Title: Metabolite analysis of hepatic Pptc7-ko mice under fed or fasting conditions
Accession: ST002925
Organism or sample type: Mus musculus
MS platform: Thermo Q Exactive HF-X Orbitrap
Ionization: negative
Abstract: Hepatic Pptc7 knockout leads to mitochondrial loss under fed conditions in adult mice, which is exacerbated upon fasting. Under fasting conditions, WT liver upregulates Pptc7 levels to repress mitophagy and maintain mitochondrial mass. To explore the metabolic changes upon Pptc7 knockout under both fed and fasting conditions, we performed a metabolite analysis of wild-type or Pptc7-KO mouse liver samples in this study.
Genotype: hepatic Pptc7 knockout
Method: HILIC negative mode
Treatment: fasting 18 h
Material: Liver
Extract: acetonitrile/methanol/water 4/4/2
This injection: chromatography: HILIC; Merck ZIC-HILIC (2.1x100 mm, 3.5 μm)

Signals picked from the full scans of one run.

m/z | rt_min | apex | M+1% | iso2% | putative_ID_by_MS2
141.016 | 0.23 | 5.5e7 | - | - |
401.172 | 0.35 | 1.0e7 | 22 | 3 |
521.266 | 0.35 | 9.3e6 | 32 | 6 |
314.928 | 0.35 | 7.1e6 | - | - |
384.182 | 0.35 | 5.5e6 | 23 | - |
155.001 | 0.39 | 4.5e7 | - | - |
143.991 | 0.39 | 8.0e6 | - | - |
473.283 | 0.42 | 3.9e7 | 31 | 9 |
321.211 | 0.42 | 2.6e7 | 16 | - |
365.237 | 0.42 | 7.3e6 | - | - |
293.179 | 0.43 | 5.2e8 | 15 | 5 |
465.305 | 0.43 | 3.0e8 | 31 | 2 |
337.206 | 0.43 | 2.3e8 | 18 | - |
463.289 | 0.43 | 1.7e7 | - | - |
479.320 | 0.43 | 6.6e6 | - | - |
409.263 | 0.43 | 6.3e6 | - | - |
265.148 | 0.44 | 4.4e8 | 13 | 4 |
381.232 | 0.44 | 1.6e8 | 19 | 4 |
309.174 | 0.44 | 1.5e8 | 15 | - |
353.200 | 0.44 | 7.4e7 | 17 | - |
425.258 | 0.45 | 9.2e7 | 23 | - |
397.227 | 0.45 | 3.5e7 | 20 | - |
338.796 | 0.45 | 2.9e7 | 22 | - |
421.203 | 0.45 | 1.7e7 | 26 | - |
339.599 | 0.45 | 1.7e7 | 20 | - |
450.289 | 0.45 | 1.3e7 | 25 | - |
353.215 | 0.45 | 1.1e7 | 21 | - |
339.612 | 0.45 | 9.5e6 | 20 | - |
339.200 | 0.46 | 3.2e9 | 22 | 4 |
469.284 | 0.46 | 4.9e7 | 23 | - |
432.279 | 0.46 | 3.0e7 | 29 | - |
441.253 | 0.46 | 1.7e7 | 22 | 10 |
701.390 | 0.46 | 1.5e7 | 48 | - |
409.227 | 0.46 | 1.4e7 | 15 | - | C19H37O7S-
183.011 | 0.46 | 1.2e7 | - | - |
574.451 | 0.46 | 6.4e6 | - | - |
481.299 | 0.46 | 6.2e6 | - | - |
588.467 | 0.46 | 5.6e6 | - | - |
325.184 | 0.47 | 1.4e9 | 19 | 4 |
311.169 | 0.47 | 5.9e8 | 19 | 4 |
513.310 | 0.47 | 2.9e7 | 32 | - |
557.337 | 0.47 | 1.9e7 | - | - |
485.280 | 0.47 | 1.3e7 | 20 | - |
324.805 | 0.47 | 9.7e6 | - | - |
493.154 | 0.47 | 9.0e6 | 27 | - |
407.188 | 0.47 | 8.8e6 | - | - |
602.446 | 0.47 | 6.1e6 | - | - |
325.559 | 0.47 | 5.8e6 | 20 | - |
521.266 | 0.47 | 5.6e6 | 27 | - |
297.153 | 0.48 | 8.1e7 | 15 | - |
252.073 | 0.48 | 7.1e7 | 9 | 9 |
301.159 | 0.48 | 3.2e7 | 23 | - |
714.453 | 0.48 | 2.7e7 | 45 | 15 |
700.437 | 0.48 | 2.4e7 | 47 | - |
337.184 | 0.48 | 1.6e7 | 26 | - |
601.363 | 0.48 | 1.4e7 | 33 | - |
686.421 | 0.48 | 1.4e7 | - | - |
618.478 | 0.48 | 1.2e7 | 36 | - |
405.222 | 0.48 | 1.2e7 | 26 | - |
233.155 | 0.48 | 1.1e7 | - | - |
353.180 | 0.48 | 1.1e7 | - | - |
323.169 | 0.48 | 7.4e6 | - | - |
604.463 | 0.48 | 6.9e6 | - | - |
506.291 | 0.48 | 6.8e6 | - | - |
205.159 | 0.48 | 6.0e6 | - | - |
437.241 | 0.48 | 4.3e7 | 22 | 4 |
146.965 | 0.48 | 4.1e7 | - | - |
390.240 | 0.48 | 3.3e7 | - | - |
244.101 | 0.48 | 3.2e7 | - | - | C11H18NO3S-
296.100 | 0.48 | 2.0e7 | - | - |
211.134 | 0.48 | 1.4e7 | - | - |
303.200 | 0.48 | 1.4e7 | - | - |
373.777 | 0.48 | 1.2e7 | 22 | - |
419.212 | 0.48 | 7.3e6 | - | - |
374.708 | 0.48 | 7.3e6 | - | - |
374.245 | 0.49 | 1.4e9 | 23 | 3 |
434.266 | 0.49 | 1.5e8 | 25 | 4 |
275.169 | 0.49 | 3.6e7 | 16 | 20 |
236.096 | 0.49 | 3.0e7 | 10 | - |
355.195 | 0.49 | 2.8e7 | 22 | - |
417.251 | 0.49 | 2.0e7 | 29 | - |
232.925 | 0.49 | 1.4e7 | - | - |
239.060 | 0.49 | 9.2e6 | - | - |
749.498 | 0.49 | 7.4e6 | - | - |
223.028 | 0.49 | 7.0e6 | - | - |
197.097 | 0.49 | 6.1e6 | - | - |
187.007 | 0.50 | 1.9e8 | 7 | 4 |
289.962 | 0.50 | 1.0e8 | 8 | 13 |
417.322 | 0.50 | 7.3e7 | 23 | - |
172.957 | 0.50 | 4.2e7 | - | - |
165.978 | 0.50 | 2.3e7 | - | - |
377.070 | 0.50 | 2.0e7 | 24 | - |
276.070 | 0.50 | 1.9e7 | - | - |
413.197 | 0.50 | 1.3e7 | - | - |
254.961 | 0.50 | 9.1e6 | - | - |
82.953 | 0.50 | 8.6e6 | - | - |
314.928 | 0.50 | 8.4e6 | 12 | - |
89.023 | 0.50 | 8.3e6 | - | - |
154.947 | 0.50 | 8.1e6 | - | - |
116.928 | 0.50 | 6.3e6 | - | - |
